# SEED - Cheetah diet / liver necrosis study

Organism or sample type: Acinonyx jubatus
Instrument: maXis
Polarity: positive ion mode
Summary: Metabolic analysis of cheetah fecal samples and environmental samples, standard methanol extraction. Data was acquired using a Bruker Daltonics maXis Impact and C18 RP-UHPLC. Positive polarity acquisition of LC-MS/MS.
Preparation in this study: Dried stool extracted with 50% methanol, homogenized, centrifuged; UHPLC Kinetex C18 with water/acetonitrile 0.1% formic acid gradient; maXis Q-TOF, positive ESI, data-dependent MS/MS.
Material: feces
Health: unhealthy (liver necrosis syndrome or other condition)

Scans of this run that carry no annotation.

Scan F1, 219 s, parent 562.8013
strong (>30%): 215.1394
medium (5-30%): 70.0645 151.0397 172.0740 214.1181 216.1427 217.0816 241.0960 259.1050 370.1394
weak (<5%): 86.0977 87.0561 155.0455 183.1494 186.1271 343.1251 371.1253 430.1982

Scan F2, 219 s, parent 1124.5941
strong (>30%): 215.1387 425.2801 683.3026 700.3257 701.3268 910.4697 1124.5912
medium (5-30%): 211.1440 424.2528 426.2780 430.1951 584.2263 601.2617 638.3846 672.3254 684.2994 685.3007 911.4647

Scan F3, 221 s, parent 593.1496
strong (>30%): 137.0600 181.0488
medium (5-30%): 115.0856 120.0814 129.0983 147.1148 151.0393 179.0707 182.0538 187.1102 199.1093 211.1419 215.1393 550.1733
weak (<5%): 185.0930 245.1308 350.1015

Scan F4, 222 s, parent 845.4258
strong (>30%): 203.1028
medium (5-30%): 86.0965 204.1063 216.0991 234.1236 262.1198 316.1874 375.2034
weak (<5%): 101.0701 173.0930 311.1707 329.1849 446.2435 459.1805 523.7557 580.2944 580.7878 678.8300

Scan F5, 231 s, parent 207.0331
strong (>30%): 156.0149 165.0201 174.0263
medium (5-30%): 117.0024 147.0103 160.0279 181.0646 183.0307 189.0215 207.0349
weak (<5%): 105.0723 137.0245 138.0040 145.0319 152.0662 153.0698 175.0272 182.0696

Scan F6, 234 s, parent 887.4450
strong (>30%): 217.1189
medium (5-30%): 70.0636 120.0809 218.1190 231.0973 249.1230 255.0639 259.0964 283.1401 300.1251 352.1523 378.2061 451.2335 465.1992 468.2522 518.2745 551.2906 720.8476

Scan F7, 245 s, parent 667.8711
strong (>30%): 229.1557
medium (5-30%): 86.0957 169.1302 172.0698 183.1499 184.0715 211.1439 230.1569 388.1499 407.2635 622.0244
weak (<5%): 70.0637 186.1225 197.1263 308.1962 343.1643 601.2841 602.0295

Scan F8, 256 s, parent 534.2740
strong (>30%): 411.2212 429.2309 447.2423 465.2550 483.2638
medium (5-30%): 147.1140 393.2102 412.2212 430.2368 431.2398 448.2448 466.2567 483.3546 484.2689 493.2456 501.3685 511.2590 519.3848

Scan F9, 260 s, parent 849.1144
strong (>30%): 271.0596 363.0405 464.2836 579.0602 597.0715
medium (5-30%): 272.0681 309.0085 310.0128 327.0194 345.0262 364.0465 444.0323 465.2895 466.2788 482.2957 580.0660 581.0615 598.0751

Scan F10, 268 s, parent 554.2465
strong (>30%): 554.2451
medium (5-30%): 536.2360 537.2419 551.3570
weak (<5%): 484.2469 500.2111 518.2290 538.2277

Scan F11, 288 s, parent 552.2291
strong (>30%): 395.2253 413.2380 431.2482 493.1937 511.2039
medium (5-30%): 396.2292 411.2151 414.2412 429.2314 430.2310 432.2507 465.2540 483.2652 494.1958 495.1980 509.1986 512.2090 549.3361

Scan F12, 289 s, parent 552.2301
strong (>30%): 395.2273 413.2369 493.1928 511.2022
medium (5-30%): 393.2148 396.2279 411.2180 414.2430 415.2406 429.2285 431.2482 432.2544 491.1723 494.1982 495.1975 509.1926 512.2060 527.2014

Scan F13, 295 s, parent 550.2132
strong (>30%): 411.2223 429.2291 447.2425 509.1896 527.1972 545.2073
medium (5-30%): 412.2280 430.2354 448.2457 463.2300 493.1897 510.1877 511.2014 528.2011 529.1947 546.2070 547.3206 547.3581

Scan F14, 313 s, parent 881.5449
strong (>30%): 355.2648 357.2780 373.2741
medium (5-30%): 337.2506 339.2707 356.2660 358.2836 374.2789 391.2863
weak (<5%): 215.1778 221.1573 241.1967 245.1562 319.2444 357.2269 359.2811 371.2548 375.2834

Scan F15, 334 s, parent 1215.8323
strong (>30%): 823.5400 824.5441
medium (5-30%): 431.2514 805.5276 825.5446 841.5510 842.5527 1215.8364
weak (<5%): 413.2367 429.2641 432.2517 437.2684 806.5349 807.5340 821.5291 826.5453 827.5380 843.5552

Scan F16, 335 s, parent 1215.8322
strong (>30%): 823.5397 824.5440
medium (5-30%): 825.5471
weak (<5%): 413.2384 431.2464 805.5314 806.5356 821.5250 826.5474 827.5352 841.5486 842.5524 1215.8314

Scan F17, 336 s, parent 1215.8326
strong (>30%): 821.5244 822.5272 823.5384 824.5423
medium (5-30%): 819.5084 820.5118 825.5438
weak (<5%): 431.2464 435.2493 447.2427 465.2527 805.5305 806.5322 826.5414 827.5345 841.5508 1213.8154 1215.8370

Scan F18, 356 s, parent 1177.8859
strong (>30%): 357.2795
medium (5-30%): 339.2690 358.2828 375.2900 376.2935 785.5930 786.5963
weak (<5%): 340.2722 359.2861 393.3006 767.5820 768.5858 787.6000

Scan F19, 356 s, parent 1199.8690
strong (>30%): 415.2826
medium (5-30%): 416.2863 433.2933 807.5745 808.5781
weak (<5%): 357.2798 417.2888 434.2967 608.4185 608.9223 809.5811

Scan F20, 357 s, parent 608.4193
strong (>30%): 357.2795 358.2823 431.2475 449.2583
medium (5-30%): 413.2368 432.2490 450.2618 467.2689
weak (<5%): 161.1327 195.1398 215.1803 221.1548 247.1708 261.1866 339.2686 359.2864 412.2729 468.2715

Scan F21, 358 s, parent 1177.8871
strong (>30%): 357.2800 358.2831
medium (5-30%): 339.2693 375.2899 376.2935 785.5932 786.5966
weak (<5%): 195.1383 243.2111 321.2590 340.2726 359.2864 393.3005 767.5823 768.5859 787.6003

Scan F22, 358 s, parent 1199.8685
strong (>30%): 415.2828
medium (5-30%): 413.2675 416.2864 433.2932 807.5748 808.5779
weak (<5%): 357.2795 414.2705 417.2895 434.2969 608.4195 608.9213 809.5804

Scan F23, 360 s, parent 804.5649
strong (>30%): 357.2797 413.2670 415.2827
medium (5-30%): 358.2831 414.2701 416.2859 433.2925 608.4199 608.9206
weak (<5%): 339.2691 359.2860 411.2657 412.2746 417.2900 431.2479 434.2950 449.2595 609.4216

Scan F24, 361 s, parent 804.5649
strong (>30%): 357.2797 413.2667 415.2825
medium (5-30%): 358.2827 414.2701 416.2860 433.2936
weak (<5%): 355.2638 402.2624 411.2648 411.7674 417.2892 431.2482 434.2960 447.2425 608.4175 608.9193 609.4222

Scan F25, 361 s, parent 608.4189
strong (>30%): 357.2800
medium (5-30%): 215.1804 221.1545 339.2704 358.2828 359.2845 402.2618 410.2565 411.2650 413.2370 429.2333 431.2468 432.2482 447.2422 448.2474 449.2591 450.2586 467.2697

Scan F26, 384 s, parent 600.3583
strong (>30%): 577.3401 578.3448 595.3539
medium (5-30%): 559.3291 560.3347 579.3463 596.3539
weak (<5%): 127.0389 159.1189 497.3653 498.3619 541.3254 561.3384 580.3463 585.3246 597.3538 598.3652 600.3553

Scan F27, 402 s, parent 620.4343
strong (>30%): 477.9896 540.0062
medium (5-30%): 289.9456 331.9533 351.9611 393.9718 413.9792 415.9728 455.9868 457.9849 475.9937 541.0087 558.0164
weak (<5%): 269.9403 311.9475 353.9586 478.9920 559.0203

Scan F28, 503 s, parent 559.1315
strong (>30%): 559.1312
medium (5-30%): 223.0638 225.0593 357.0667
weak (<5%): 224.0621 227.0382 281.0503 283.0479 285.0111 286.0109 287.0120 299.0638 300.0663 301.0579 355.0678 356.0734 358.0744 373.1051

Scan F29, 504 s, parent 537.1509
strong (>30%): 223.0644 225.0456 285.0114 299.0621 355.0703
medium (5-30%): 73.0458 149.0451 207.0322 224.0663 256.2648 267.0013 281.0498 286.0104 287.0099 300.0612 356.0710 357.0675 371.1007

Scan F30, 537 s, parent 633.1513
strong (>30%): 633.1505
medium (5-30%): 223.0652 225.0607 355.0687 356.0702 357.0685
weak (<5%): 224.0648 268.9997 281.0521 285.0125 286.0109 299.0662 300.0643 301.0625 358.0682 361.0257 372.1055 373.1003

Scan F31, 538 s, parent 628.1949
strong (>30%): 223.0640 285.0103 299.0627 355.0689 356.0710
medium (5-30%): 149.0458 224.0645 225.0439 266.9998 281.0524 286.0110 297.0853 300.0632 341.0189 357.0675 359.0290 371.1028 429.0857

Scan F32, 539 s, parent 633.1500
strong (>30%): 633.1493
medium (5-30%): 223.0615 355.0718 356.0709 357.0677 358.0684
weak (<5%): 73.0454 224.0630 225.0455 225.0619 266.9984 287.0084 299.0675 300.0649 301.0619 361.0299 373.1006 431.0844

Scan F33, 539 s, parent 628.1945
strong (>30%): 223.0636 285.0091 299.0624 355.0693 356.0712
medium (5-30%): 207.0329 224.0631 225.0427 267.0003 281.0518 286.0137 300.0634 341.0181 357.0687 359.0309 371.1007 372.1054 429.0880

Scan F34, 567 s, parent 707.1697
strong (>30%): 707.1689
medium (5-30%): 223.0637 355.0710 356.0738 357.0665
weak (<5%): 225.0586 281.0515 285.0086 300.0582 301.0633 343.0188 358.0650 359.0373 360.0267 361.0267 373.0995 429.0879 431.0851

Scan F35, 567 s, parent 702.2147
strong (>30%): 223.0637 285.0080 299.0620 355.0696 356.0717 359.0283 371.0998
medium (5-30%): 149.0446 224.0661 225.0432 266.9973 281.0527 297.0844 341.0183 357.0688 429.0886 430.0891 445.1182

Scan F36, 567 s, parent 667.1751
strong (>30%): 225.0423 311.2952 341.0186 355.0716 359.0290 360.0300
medium (5-30%): 73.0457 149.0447 167.0555 221.0856 239.0959 266.9954 281.0531 285.0090 299.0597 342.0225 361.0289 429.0910

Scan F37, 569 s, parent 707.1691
strong (>30%): 707.1690
medium (5-30%): 223.0635 355.0690 356.0717 357.0685 361.0238
weak (<5%): 224.0643 225.0567 285.0113 299.0602 300.0621 301.0601 358.0711 359.0261 360.0301 371.1009 373.0989 431.0855

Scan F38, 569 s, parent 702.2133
strong (>30%): 223.0635 299.0617 355.0706 356.0713
medium (5-30%): 225.0417 266.9990 281.0507 285.0108 297.0795 341.0189 357.0688 359.0274 360.0276 361.0265 371.1015 372.1025 429.0890 430.0896

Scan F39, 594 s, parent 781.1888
strong (>30%): 781.1858
medium (5-30%): 223.0632 281.0481 299.0628 301.0596 355.0682 356.0710 357.0691 361.0240 371.1021 373.1003 431.0908
weak (<5%): 224.0617 285.0093 300.0624 341.0190 359.0253 429.0878

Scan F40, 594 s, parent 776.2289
strong (>30%): 223.0643 355.0704 356.0707
medium (5-30%): 225.0448 267.0012 281.0521 285.0104 297.0840 299.0612 300.0620 341.0185 357.0696 359.0292 360.0308 371.1023 372.1010 373.0980 429.0906

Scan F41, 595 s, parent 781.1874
strong (>30%): 781.1882
medium (5-30%): 149.0452 223.0632 299.0619 300.0607 301.0595 355.0688 356.0677 357.0682 359.0290 360.0299 373.0994
weak (<5%): 224.0663 282.0512 285.0074 361.0271 371.1000 431.0847

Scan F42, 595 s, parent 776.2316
strong (>30%): 223.0646 299.0634 355.0704 356.0704 359.0275 371.1010
medium (5-30%): 225.0442 281.0502 282.0522 285.0102 297.0813 300.0636 341.0193 357.0681 360.0281 372.1017 429.0901 445.1190

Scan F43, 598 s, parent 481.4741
strong (>30%): 226.2177 282.2809
medium (5-30%): 198.1850 225.2319 227.2213 281.2957 283.2831 299.3055 300.3021 310.3118
weak (<5%): 254.2506 311.3170

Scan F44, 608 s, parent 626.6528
strong (>30%): 623.0326 624.0340
medium (5-30%): 477.9870 541.0107 542.0092 559.0225 625.0370
weak (<5%): 190.8998 281.0537 393.9678 394.9707 395.9702 415.9736 456.9839 475.9984 478.9927 540.0122 622.0216

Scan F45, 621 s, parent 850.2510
strong (>30%): 355.0701 356.0706 371.1011
medium (5-30%): 149.0455 223.0631 281.0495 285.0113 297.0842 299.0645 300.0625 341.0183 357.0678 359.0271 372.0995 373.0897 415.0386 429.0873 445.1185

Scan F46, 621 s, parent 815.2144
strong (>30%): 239.0961 281.0515 299.0623 355.0697 356.0701
medium (5-30%): 147.0655 149.0456 221.0856 225.0430 285.0115 300.0612 301.0594 341.0174 344.9773 357.0687 359.0286 415.0377 429.0902

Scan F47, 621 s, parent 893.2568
strong (>30%): 355.0702 356.0716
medium (5-30%): 221.0822 223.0644 225.0443 281.0494 285.0125 299.0621 300.0632 341.0204 357.0696 359.0289 371.0992 372.1041 415.0340 429.0878 430.0885 445.1190

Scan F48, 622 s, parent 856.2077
strong (>30%): 355.0690 357.0653 856.2069
medium (5-30%): 223.0648 225.0628 299.0649 300.0632 356.0725 358.0696 359.0270 360.0294 361.0278 371.1020 372.1038 373.0940 430.0834 431.0829 432.0857

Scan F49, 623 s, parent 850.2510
strong (>30%): 223.0637 355.0700 356.0707 359.0291 371.1012
medium (5-30%): 281.0519 285.0096 297.0824 299.0631 300.0625 341.0181 357.0668 360.0318 372.1021 373.0917 429.0900 430.0886 445.1197

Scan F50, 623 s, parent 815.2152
strong (>30%): 281.0506 299.0630 355.0695 356.0716
medium (5-30%): 147.0645 149.0444 167.0550 221.0846 225.0434 239.0948 267.0009 285.0095 300.0638 341.0182 357.0668 359.0316 415.0349 429.0877

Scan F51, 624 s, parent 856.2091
strong (>30%): 355.0688 357.0688 856.2089
medium (5-30%): 223.0657 225.0612 283.0490 285.0082 300.0623 301.0600 341.0203 356.0722 358.0712 359.0316 361.0270 371.0974 372.1002 373.1010 431.0856

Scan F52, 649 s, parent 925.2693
strong (>30%): 355.0704 371.1012 429.0907
medium (5-30%): 223.0627 281.0519 285.0104 299.0650 300.0651 341.0186 356.0731 357.0684 359.0292 372.1032 373.1022 430.0877 431.0870 445.1217 922.0034

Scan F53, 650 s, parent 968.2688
strong (>30%): 355.0695 356.0720 371.1024 429.0889
medium (5-30%): 149.0432 223.0630 225.0422 239.0967 281.0522 299.0624 341.0192 357.0665 359.0304 372.1039 373.0973 430.0869 431.0880 445.1198

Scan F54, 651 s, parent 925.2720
strong (>30%): 355.0701 356.0717 371.1012
medium (5-30%): 149.0434 223.0643 281.0503 285.0102 299.0626 341.0139 357.0657 359.0307 360.0320 372.1010 373.0968 429.0868 430.0914 445.1174 922.0104

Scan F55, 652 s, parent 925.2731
strong (>30%): 355.0698 359.0286 371.1010 429.0876
medium (5-30%): 223.0652 281.0529 282.0551 285.0107 299.0603 341.0179 356.0709 357.0665 372.0991 373.0930 430.0871 431.0838 445.1176 922.0084

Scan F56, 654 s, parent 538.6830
strong (>30%): 282.2790
medium (5-30%): 223.0670 281.2949 283.2808 299.3042 307.8028 318.7919 336.7970 337.8103 355.0754 363.7848 365.1655 381.7992 397.7974 408.7849 426.7986 453.7821 471.7924

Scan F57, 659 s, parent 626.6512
strong (>30%): 623.0317 624.0335
medium (5-30%): 478.9974 540.0063 541.0106 542.0124 625.0347
weak (<5%): 190.9018 331.9582 355.0696 393.9629 394.9698 413.9827 476.9966 477.9956 558.0245 559.0184 622.0323

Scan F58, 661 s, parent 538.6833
strong (>30%): 282.2793
medium (5-30%): 223.0633 281.2966 283.2883 285.0068 285.8074 299.0639 299.3054 318.7916 355.0727 356.0673 363.7896 379.7854 381.8016 408.7871 426.7981 453.7850 535.3182

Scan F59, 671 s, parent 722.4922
strong (>30%): 495.2664 551.3300 607.3908 608.3948 663.4503 685.4364
medium (5-30%): 439.2024 496.2691 552.3314 553.3350 609.3978 664.4575 686.4352
weak (<5%): 384.1465 440.2088 497.2726 665.4645 687.4362

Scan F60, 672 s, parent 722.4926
strong (>30%): 495.2666 551.3295 607.3922 663.4540 685.4364
medium (5-30%): 439.2031 496.2699 552.3334 553.3340 608.3934 609.4009 664.4557 686.4394
weak (<5%): 383.1399 440.2133 497.2682 665.4576 687.4299

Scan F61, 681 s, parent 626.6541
strong (>30%): 623.0304 624.0312
medium (5-30%): 125.9916 190.9031 223.0640 355.0680 478.9934 540.0096 541.0072 542.0097 559.0016 623.3606 624.3770 625.0383
weak (<5%): 285.0069 413.9696 457.0022 623.5220

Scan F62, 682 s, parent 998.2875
strong (>30%): 355.0700 371.1036
medium (5-30%): 223.0634 281.0526 285.0084 297.0782 299.0632 300.0646 341.0187 356.0715 357.0700 359.0336 360.0240 372.0999 373.0951 429.0905 430.0912 445.1217

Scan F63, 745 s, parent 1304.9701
strong (>30%): 701.9612 703.9594
medium (5-30%): 622.0316 683.9521 685.9540 702.9612 711.9495 713.9531 1304.9751
weak (<5%): 248.9013 621.9426 681.9577 684.9520 701.8911 704.9629 851.9153

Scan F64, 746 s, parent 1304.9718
strong (>30%): 701.9615 703.9629
medium (5-30%): 622.0473 683.9478 685.9482 702.9700 711.9561 712.9675 713.9682 1304.9742
weak (<5%): 214.9222 230.8876 602.0278 681.9727 684.9507 703.9050
